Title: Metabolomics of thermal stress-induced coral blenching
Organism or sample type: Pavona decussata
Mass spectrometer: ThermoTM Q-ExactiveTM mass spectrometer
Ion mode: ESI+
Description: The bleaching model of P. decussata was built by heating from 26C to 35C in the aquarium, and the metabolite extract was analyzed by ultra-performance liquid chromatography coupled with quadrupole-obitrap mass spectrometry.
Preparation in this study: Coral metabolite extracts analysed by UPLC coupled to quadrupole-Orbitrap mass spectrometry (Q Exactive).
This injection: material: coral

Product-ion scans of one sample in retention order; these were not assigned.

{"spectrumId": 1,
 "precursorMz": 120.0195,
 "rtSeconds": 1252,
 "mass": [60.9581, 68.9827, 84.9601, 86.9563, 86.9930, 87.9564, 87.9939, 88.9528, 91.0246, 91.0545, 92.0579, 105.0035, 106.0041, 106.9634, 107.0009, 108.9587, 109.0349, 111.0231, 120.0201],
 "rel": [59, 65, 92, 49, 211, 42, 90, 382, 45, 420, 48, 1000, 275, 74, 139, 43, 62, 50, 71]}

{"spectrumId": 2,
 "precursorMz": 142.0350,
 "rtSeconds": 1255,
 "mass": [55.0548, 55.9350, 56.9429, 64.9759, 64.9798, 68.9826, 69.0703, 72.9376, 81.0702, 82.0141, 83.0859, 84.9601, 86.9930, 90.9481, 95.0859, 97.1014, 98.9597, 99.0035, 100.0246, 102.9707, 105.0036, 106.0046, 108.9584, 110.0088, 113.0191, 113.9639, 118.0351, 118.9425, 118.9678, 119.0191, 123.0139, 127.0345, 128.0193, 129.0204, 131.9743, 137.0292],
 "rel": [40, 36, 160, 79, 108, 62, 33, 452, 43, 45, 36, 244, 131, 307, 32, 26, 28, 61, 534, 54, 512, 26, 90, 67, 223, 829, 292, 27, 27, 113, 190, 115, 1000, 65, 634, 49]}

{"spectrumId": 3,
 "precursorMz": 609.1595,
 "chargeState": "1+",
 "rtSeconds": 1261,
 "mass": [149.0235, 171.1025, 184.0742, 193.0502, 525.5248, 577.0441, 577.1339, 578.1385],
 "rel": [235, 25, 27, 132, 23, 50, 1000, 128]}

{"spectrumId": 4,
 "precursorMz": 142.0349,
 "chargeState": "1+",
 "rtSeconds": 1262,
 "mass": [55.0547, 55.9351, 56.9428, 68.9826, 69.0704, 72.9376, 82.0143, 83.0859, 84.9600, 86.9930, 90.9480, 95.0858, 98.9601, 99.0035, 100.0246, 101.0252, 102.9705, 105.0035, 106.0042, 108.9585, 110.0083, 113.0190, 113.9638, 116.9719, 118.0350, 118.9672, 119.0190, 120.9812, 123.0139, 127.0345, 128.0193, 129.0206, 131.9742, 136.9530, 137.0296, 142.0350],
 "rel": [34, 35, 145, 41, 33, 370, 39, 25, 219, 145, 266, 30, 29, 43, 490, 34, 59, 475, 41, 90, 57, 210, 729, 38, 310, 25, 120, 43, 191, 98, 1000, 63, 585, 24, 49, 30]}

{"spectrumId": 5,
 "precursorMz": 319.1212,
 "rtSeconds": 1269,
 "mass": [67.0547, 69.0703, 79.0545, 81.0701, 84.9600, 93.0697, 97.0650, 102.9705, 105.0700, 107.0492, 119.0856, 120.9808, 129.0697, 131.0855, 133.0645, 135.0806, 135.1170, 147.0804, 157.1013, 171.1166, 173.0958, 181.1003, 185.0961, 195.1167, 199.1116, 199.1487, 203.1421, 205.1586, 213.1277, 217.1587, 255.2108, 265.1949, 283.2055, 301.2158, 302.2189, 319.1213],
 "rel": [28, 57, 32, 37, 882, 31, 39, 181, 30, 32, 29, 63, 26, 42, 34, 36, 28, 54, 30, 27, 54, 28, 37, 28, 43, 33, 29, 28, 39, 103, 50, 83, 199, 334, 41, 1000]}

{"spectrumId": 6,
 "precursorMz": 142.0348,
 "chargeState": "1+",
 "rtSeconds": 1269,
 "mass": [55.0547, 55.9348, 56.9428, 68.9826, 69.0703, 72.9376, 82.0142, 84.9444, 84.9600, 86.9930, 90.9479, 95.0857, 97.1013, 98.9596, 99.0036, 100.0246, 101.0254, 102.9702, 105.0034, 106.0042, 108.9582, 110.0089, 113.0190, 113.9638, 116.9721, 118.0350, 118.9673, 119.0189, 120.9803, 123.0138, 127.0344, 128.0192, 129.0202, 131.9742, 137.0295, 139.9876],
 "rel": [33, 35, 160, 36, 24, 392, 36, 25, 186, 128, 275, 27, 24, 43, 31, 490, 28, 50, 460, 24, 104, 55, 201, 753, 30, 290, 33, 115, 23, 183, 136, 1000, 47, 525, 43, 25]}

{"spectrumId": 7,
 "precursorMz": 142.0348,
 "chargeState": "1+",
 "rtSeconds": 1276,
 "mass": [55.0548, 55.9348, 56.9428, 68.9826, 69.0703, 72.9376, 82.0144, 83.0859, 84.9601, 86.9930, 90.9480, 95.0860, 97.1013, 98.9597, 99.0035, 100.0246, 101.0250, 102.9707, 105.0035, 108.9584, 110.0089, 113.0191, 113.9638, 114.9649, 116.9716, 118.0350, 118.9676, 119.0190, 120.9806, 123.0138, 127.0347, 128.0193, 129.0205, 131.9742, 137.0296, 142.0350],
 "rel": [31, 25, 166, 33, 33, 441, 61, 25, 213, 127, 276, 35, 37, 33, 36, 514, 28, 71, 507, 89, 54, 188, 812, 20, 24, 325, 29, 130, 40, 167, 116, 1000, 70, 630, 48, 21]}

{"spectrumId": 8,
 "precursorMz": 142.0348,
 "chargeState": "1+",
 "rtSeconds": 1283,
 "mass": [55.9349, 56.9428, 64.8826, 64.8864, 68.9825, 71.0495, 72.9375, 82.0142, 83.0858, 84.9600, 85.0650, 86.9931, 90.9480, 95.0860, 98.9595, 99.0035, 100.0245, 101.0247, 102.9704, 105.0034, 106.0047, 108.9585, 110.0089, 113.0190, 113.9638, 118.0350, 118.9674, 119.0191, 119.0357, 120.9811, 123.0138, 127.0346, 128.0192, 129.0205, 131.9742, 137.0295],
 "rel": [34, 166, 56, 141, 30, 31, 409, 46, 23, 189, 24, 129, 243, 29, 34, 36, 505, 25, 51, 468, 25, 70, 49, 180, 747, 290, 32, 130, 23, 27, 174, 103, 1000, 59, 538, 55]}

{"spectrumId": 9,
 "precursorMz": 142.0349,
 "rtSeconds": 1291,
 "mass": [55.0548, 55.9350, 56.9428, 68.9826, 69.0703, 72.9375, 82.0142, 83.0858, 84.9600, 86.9930, 90.9480, 98.9599, 99.0034, 100.0246, 102.9704, 105.0034, 106.0044, 108.9584, 110.0089, 113.0190, 113.9638, 116.9719, 118.0350, 118.9675, 119.0189, 120.9807, 123.0138, 127.0345, 128.0192, 129.0202, 131.9742, 137.0293],
 "rel": [29, 36, 141, 46, 21, 380, 48, 30, 213, 127, 224, 28, 33, 465, 59, 433, 22, 60, 54, 179, 716, 22, 312, 31, 130, 24, 175, 111, 1000, 52, 543, 44]}

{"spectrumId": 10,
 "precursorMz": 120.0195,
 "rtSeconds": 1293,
 "mass": [60.9582, 65.9563, 68.9827, 69.9836, 72.9370, 75.9450, 76.0780, 80.0822, 84.9600, 86.9559, 86.9932, 87.9937, 88.9529, 91.0241, 91.0546, 92.0579, 105.0035, 106.0043, 106.9634, 107.0009, 120.0202],
 "rel": [77, 28, 99, 33, 27, 26, 35, 27, 104, 81, 192, 67, 384, 50, 254, 51, 1000, 263, 101, 132, 56]}

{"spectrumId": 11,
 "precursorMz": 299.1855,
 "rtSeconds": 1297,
 "mass": [121.0154, 151.0237, 153.0396, 167.0187, 169.0345, 170.0344, 185.0294, 186.0299, 217.1071, 233.1021, 235.1177, 236.1192, 251.1125, 252.1142, 299.1849],
 "rel": [24, 28, 187, 74, 337, 25, 435, 37, 43, 42, 1000, 137, 203, 24, 98]}

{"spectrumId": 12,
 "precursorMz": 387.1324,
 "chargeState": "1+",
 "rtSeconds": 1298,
 "mass": [263.0613, 311.0661, 325.3298, 341.1273, 359.1374, 360.1392, 377.1483, 378.1502, 387.1324],
 "rel": [35, 22, 23, 60, 170, 22, 1000, 135, 477]}

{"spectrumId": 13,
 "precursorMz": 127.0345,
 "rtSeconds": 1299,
 "mass": [56.9653, 57.9353, 67.0546, 71.9522, 81.0702, 84.9600, 85.0652, 85.9634, 97.0076, 99.0034, 100.0245, 102.9704, 105.0036, 109.1014, 111.0233, 113.0190, 116.9716, 117.0397, 118.0350, 120.9808, 127.0344],
 "rel": [102, 27, 25, 23, 37, 1000, 32, 43, 30, 100, 34, 286, 47, 75, 26, 437, 59, 21, 22, 137, 170]}

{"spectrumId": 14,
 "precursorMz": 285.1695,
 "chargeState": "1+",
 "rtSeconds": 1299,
 "mass": [57.0705, 64.9641, 71.0860, 153.0032, 155.0190, 171.0138, 172.0136, 219.0863, 221.1023, 222.1036, 237.0972, 238.0986, 267.2105],
 "rel": [24, 21, 26, 72, 176, 1000, 68, 41, 221, 26, 669, 79, 23]}

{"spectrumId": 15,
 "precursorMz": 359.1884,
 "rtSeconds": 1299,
 "mass": [156.0339, 277.1376, 341.1788, 342.1820, 359.1895],
 "rel": [20, 63, 1000, 162, 769]}

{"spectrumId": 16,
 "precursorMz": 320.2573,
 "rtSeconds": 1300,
 "mass": [67.0546, 79.0546, 81.0702, 91.0546, 93.0702, 105.0701, 109.0650, 137.0596, 149.1323, 171.0137, 191.1432, 221.1025, 237.0970, 285.1696, 303.1803, 304.1823],
 "rel": [30, 34, 44, 24, 39, 30, 26, 35, 21, 52, 43, 48, 144, 55, 1000, 193]}

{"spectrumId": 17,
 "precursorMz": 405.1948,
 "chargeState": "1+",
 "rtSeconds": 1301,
 "mass": [65.9478, 65.9517, 77.0152, 114.9869, 288.9859, 313.2521, 341.1765, 341.2099, 342.1797, 359.1888, 360.1932, 373.2340, 377.1513, 377.1992, 390.1672, 391.1631],
 "rel": [180, 128, 49, 53, 58, 76, 703, 105, 55, 1000, 130, 88, 49, 164, 68, 116]}

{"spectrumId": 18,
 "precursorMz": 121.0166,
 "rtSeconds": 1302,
 "mass": [60.9582, 75.9451, 84.9600, 87.9943, 88.9529, 88.9906, 93.0701, 97.0077, 102.9702, 106.0042, 106.9633, 107.0011, 111.0231, 121.0162],
 "rel": [97, 49, 346, 47, 1000, 94, 148, 66, 86, 207, 344, 586, 107, 181]}

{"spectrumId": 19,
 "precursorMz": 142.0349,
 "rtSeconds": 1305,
 "mass": [55.0547, 55.9349, 56.9428, 68.9826, 69.0702, 72.9376, 81.0702, 82.0140, 83.0857, 84.9600, 86.9931, 90.9480, 98.9598, 99.0034, 100.0246, 101.0251, 102.9702, 105.0035, 106.0042, 108.9584, 110.0089, 113.0191, 113.9639, 116.9714, 118.0351, 118.9672, 119.0191, 119.0360, 120.9805, 123.0140, 127.0346, 128.0193, 129.0205, 131.9742, 137.0297],
 "rel": [22, 26, 149, 49, 28, 366, 24, 45, 42, 202, 95, 243, 22, 38, 492, 30, 73, 493, 34, 94, 57, 173, 707, 21, 292, 25, 140, 22, 29, 151, 85, 1000, 74, 583, 49]}

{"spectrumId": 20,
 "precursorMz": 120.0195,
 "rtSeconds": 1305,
 "mass": [56.9652, 60.9582, 68.9827, 72.0603, 77.0088, 84.9600, 86.9559, 86.9638, 86.9931, 87.9561, 87.9938, 88.9530, 88.9903, 91.0545, 92.0576, 93.0700, 97.0075, 102.9704, 105.0034, 106.0042, 106.9636, 107.0008, 109.0346, 111.0234, 120.0201],
 "rel": [34, 60, 91, 25, 28, 111, 59, 37, 257, 29, 96, 309, 22, 352, 40, 28, 34, 34, 1000, 362, 120, 153, 39, 41, 77]}

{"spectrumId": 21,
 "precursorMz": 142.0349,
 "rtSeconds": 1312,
 "mass": [55.0548, 55.9349, 56.9429, 67.9358, 68.9827, 69.0702, 72.9376, 82.0140, 83.0858, 84.9601, 86.9931, 90.9481, 95.0860, 97.1013, 98.9598, 99.0034, 100.0246, 102.9706, 105.0035, 106.0043, 108.9584, 110.0090, 113.0191, 113.9638, 118.0350, 118.9674, 119.0192, 120.9808, 123.0140, 127.0346, 128.0193, 129.0203, 131.9742, 136.9533, 137.0297, 142.0346],
 "rel": [35, 38, 141, 27, 37, 30, 356, 47, 27, 191, 126, 215, 24, 24, 42, 33, 510, 53, 488, 36, 68, 71, 192, 681, 301, 43, 128, 32, 171, 127, 1000, 73, 494, 23, 56, 28]}

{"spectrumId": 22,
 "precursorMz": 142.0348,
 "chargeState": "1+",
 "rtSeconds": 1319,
 "mass": [55.0548, 55.9350, 56.9428, 68.9825, 72.9376, 82.0142, 83.0859, 84.9601, 86.9930, 90.9480, 97.1015, 98.9596, 99.0035, 100.0246, 101.0255, 102.9707, 105.0035, 106.0043, 108.9585, 110.0088, 113.0191, 113.9638, 116.9724, 118.0350, 118.9674, 119.0191, 120.9809, 123.0140, 127.0346, 128.0193, 129.0198, 131.9743, 136.9531, 137.0291, 142.0349],
 "rel": [22, 21, 138, 53, 355, 55, 31, 213, 134, 237, 22, 33, 39, 491, 32, 62, 477, 26, 79, 63, 220, 703, 22, 297, 36, 131, 34, 162, 119, 1000, 55, 500, 22, 52, 35]}

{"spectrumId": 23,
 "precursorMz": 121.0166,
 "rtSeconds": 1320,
 "mass": [60.9582, 67.0084, 70.9802, 84.9601, 88.9529, 88.9907, 92.0578, 93.0700, 97.0081, 103.0551, 104.9482, 106.0044, 106.9634, 107.0010, 111.0233, 111.0310, 121.0164],
 "rel": [161, 167, 42, 109, 1000, 94, 53, 96, 107, 42, 46, 144, 293, 372, 174, 45, 123]}

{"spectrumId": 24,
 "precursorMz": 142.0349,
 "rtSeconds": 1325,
 "mass": [55.0548, 55.9350, 56.9428, 64.9812, 64.9850, 68.9826, 72.9376, 81.0702, 82.0142, 83.0858, 84.9601, 86.9931, 90.9480, 97.1013, 98.9599, 99.0033, 100.0246, 102.9705, 105.0035, 108.9585, 110.0091, 113.0191, 113.9639, 116.9716, 118.0351, 118.9673, 119.0190, 120.9810, 123.0141, 127.0346, 128.0193, 129.0199, 131.9743, 136.9529, 137.0297],
 "rel": [29, 21, 174, 145, 24, 47, 427, 28, 44, 23, 246, 144, 263, 33, 38, 52, 481, 68, 525, 96, 63, 219, 768, 33, 286, 37, 120, 27, 184, 103, 1000, 62, 546, 25, 55]}

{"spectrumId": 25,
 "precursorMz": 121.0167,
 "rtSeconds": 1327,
 "mass": [60.9581, 70.9626, 81.9936, 84.9599, 88.9530, 88.9909, 92.0581, 93.0700, 97.0079, 102.9702, 106.0042, 106.9633, 107.0010, 111.0233, 121.0164],
 "rel": [156, 37, 32, 222, 1000, 77, 45, 91, 80, 88, 199, 293, 563, 71, 136]}

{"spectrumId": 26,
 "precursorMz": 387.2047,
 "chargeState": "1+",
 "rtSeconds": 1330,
 "mass": [131.0019, 149.0121, 267.1624, 285.1737, 286.1773, 303.1843, 304.1879, 317.2000, 321.1957, 326.2009, 341.1999, 355.2252, 359.2101, 369.2069, 387.2045],
 "rel": [28, 32, 91, 437, 28, 1000, 85, 25, 42, 25, 175, 20, 98, 25, 246]}

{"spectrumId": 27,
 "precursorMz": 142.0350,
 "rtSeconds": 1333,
 "mass": [55.9349, 56.9428, 68.9828, 72.9376, 82.0143, 84.9443, 84.9601, 86.9931, 90.9480, 97.1013, 98.9599, 99.0034, 100.0246, 101.0258, 102.9706, 105.0036, 106.0045, 108.9585, 110.0090, 113.0192, 113.9639, 116.9722, 118.0351, 118.9672, 119.0192, 120.9806, 123.0139, 127.0348, 128.0193, 129.0204, 131.9743, 137.0295],
 "rel": [26, 125, 53, 364, 46, 27, 202, 131, 201, 37, 37, 32, 495, 33, 55, 467, 28, 61, 46, 202, 638, 24, 303, 28, 115, 27, 170, 110, 1000, 69, 508, 41]}

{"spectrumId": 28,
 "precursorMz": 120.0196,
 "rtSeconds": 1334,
 "mass": [60.9581, 68.9825, 84.9601, 86.9560, 86.9643, 86.9931, 87.9557, 87.9937, 88.9528, 91.0243, 91.0546, 92.0580, 95.9768, 97.0077, 102.9705, 105.0034, 106.0042, 106.9633, 107.0010, 111.0234, 120.0198],
 "rel": [88, 80, 148, 75, 32, 230, 48, 72, 441, 53, 364, 35, 32, 32, 44, 1000, 365, 133, 128, 38, 110]}

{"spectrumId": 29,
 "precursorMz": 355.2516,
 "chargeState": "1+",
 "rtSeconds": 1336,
 "mass": [69.0704, 71.0859, 81.0701, 84.9599, 91.0577, 95.0859, 97.1014, 103.0754, 109.1012, 123.1169, 135.1171, 245.2265, 263.2374, 285.0094, 296.3315, 323.2246, 324.2301, 337.2690, 341.2359, 342.2395],
 "rel": [29, 24, 45, 50, 73, 33, 21, 33, 32, 22, 23, 40, 38, 39, 21, 190, 29, 25, 1000, 125]}

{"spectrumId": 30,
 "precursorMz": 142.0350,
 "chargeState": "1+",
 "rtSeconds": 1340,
 "mass": [55.0548, 56.9429, 68.9827, 72.9376, 81.0703, 82.0142, 83.0860, 84.9601, 86.9930, 90.9481, 95.0858, 97.1015, 98.9599, 99.0035, 100.0246, 101.0257, 102.9704, 105.0035, 106.0045, 108.9584, 110.0089, 113.0191, 113.9639, 116.9720, 118.0351, 118.9675, 119.0192, 120.9806, 123.0138, 127.0345, 128.0193, 129.0204, 131.9742, 136.9533, 137.0293, 142.0354],
 "rel": [26, 134, 41, 356, 31, 58, 33, 213, 136, 203, 29, 24, 36, 34, 551, 24, 56, 589, 34, 71, 66, 225, 634, 26, 299, 38, 101, 29, 177, 122, 1000, 63, 445, 24, 55, 24]}
